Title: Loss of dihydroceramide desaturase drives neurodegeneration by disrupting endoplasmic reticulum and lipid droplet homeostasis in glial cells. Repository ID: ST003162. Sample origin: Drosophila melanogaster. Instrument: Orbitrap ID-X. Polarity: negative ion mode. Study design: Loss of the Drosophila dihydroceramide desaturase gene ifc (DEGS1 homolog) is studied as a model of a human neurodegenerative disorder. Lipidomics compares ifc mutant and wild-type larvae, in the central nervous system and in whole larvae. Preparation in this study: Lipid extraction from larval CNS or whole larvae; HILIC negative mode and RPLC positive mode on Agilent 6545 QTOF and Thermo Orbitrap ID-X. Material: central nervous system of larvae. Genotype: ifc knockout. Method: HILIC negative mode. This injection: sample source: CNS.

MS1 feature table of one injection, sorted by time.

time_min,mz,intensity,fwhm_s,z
12.27,343.896,8.1e3,12,-
12.27,470.844,8.1e3,14,-
12.27,579.811,7.5e3,11,-
12.27,536.815,7.1e3,9,-
12.27,334.884,7.0e3,12,-
12.27,203.987,6.9e3,14,-
12.27,654.788,6.6e3,9,-
12.27,230.948,6.2e3,12,-
12.27,479.833,6.2e3,11,-
12.27,125.981,6.0e3,14,-
12.27,402.884,5.6e3,11,-
12.27,347.877,5.3e3,9,-
12.27,465.857,5.0e3,9,-
12.27,228.922,5.0e3,16,-
12.27,250.940,4.4e3,12,-
12.27,130.041,4.4e3,22,-
12.27,258.909,4.3e3,20,-
12.27,130.051,4.1e3,22,-
12.27,558.797,3.8e3,18,-
12.27,75.009,3.8e3,11,-
12.27,182.005,3.1e3,9,-
12.27,68.089,3.0e3,9,-
12.27,146.025,3.0e3,31,-
12.27,131.967,2.7e3,12,-
12.27,180.960,2.6e3,16,-
12.27,83.724,2.5e3,9,-
12.27,113.024,2.4e3,44,-
12.27,140.965,2.2e3,35,-
12.27,616.797,2.1e3,12,-
12.30,190.955,2.4e4,14,-
12.30,824.730,2.2e4,12,1
12.30,187.955,2.2e4,14,-
12.30,314.900,2.1e4,11,-
12.30,236.931,1.8e4,20,-
12.30,84.991,1.7e4,20,-
12.30,484.850,1.7e4,12,-
12.30,164.978,1.7e4,16,-
12.30,359.891,1.4e4,11,-
12.30,298.906,1.4e4,16,-
12.30,253.927,1.3e4,14,-
12.30,173.494,1.3e4,12,-
12.30,718.763,1.1e4,9,-
12.30,430.850,1.1e4,18,-
12.30,930.693,1.1e4,11,-
12.30,98.022,9.7e3,12,-
12.30,362.891,9.7e3,12,-
12.30,356.904,8.6e3,9,-
12.30,348.388,8.4e3,12,2
12.30,368.384,8.2e3,9,-
12.30,426.850,8.2e3,14,-
12.30,320.887,7.7e3,16,-
12.30,401.371,7.6e3,9,-
12.30,470.840,7.5e3,16,-
12.30,280.921,7.3e3,18,-
12.30,206.950,7.0e3,11,-
12.30,269.959,6.9e3,14,-
12.30,310.935,5.9e3,12,-
12.30,112.052,5.7e3,24,-
12.30,446.845,5.7e3,14,-
12.30,211.953,5.5e3,14,-
12.30,147.961,5.4e3,16,-
12.30,376.907,4.7e3,11,-
12.30,521.826,4.7e3,14,-
12.30,642.780,4.6e3,11,-
12.30,590.817,4.6e3,9,-
12.30,685.777,4.4e3,9,-
12.30,171.958,4.4e3,12,-
12.30,168.973,4.4e3,9,-
12.30,81.991,4.3e3,7,-
12.30,468.857,4.3e3,14,-
12.30,102.056,4.2e3,54,-
12.30,74.991,4.0e3,16,-
12.30,99.006,3.9e3,16,-
12.30,287.899,3.8e3,12,-
12.30,86.025,3.7e3,12,-
12.30,110.025,3.5e3,33,-
12.30,84.990,3.1e3,20,-
12.30,378.886,3.0e3,11,-
12.30,302.903,3.0e3,14,-
12.30,526.830,2.8e3,7,-
12.30,143.035,2.7e3,33,-
12.30,738.759,2.7e3,11,-
12.30,73.726,2.7e3,11,-
12.30,585.797,2.7e3,13,-
12.30,908.710,2.6e3,12,-
12.30,124.001,2.5e3,16,-
12.30,158.944,2.4e3,16,-
12.30,244.963,2.4e3,7,-
12.30,142.996,2.3e3,20,-
12.30,246.930,2.2e3,18,-
12.30,312.914,2.2e3,11,-
12.30,262.907,2.2e3,16,-
12.30,567.800,2.2e3,14,-
12.30,180.926,2.2e3,12,-
12.30,182.988,2.2e3,12,-
12.30,129.092,2.1e3,18,-
12.30,449.862,2.1e3,7,-
12.30,165.973,2.0e3,9,-
12.30,100.979,2.0e3,18,-
12.30,620.786,2.0e3,12,-
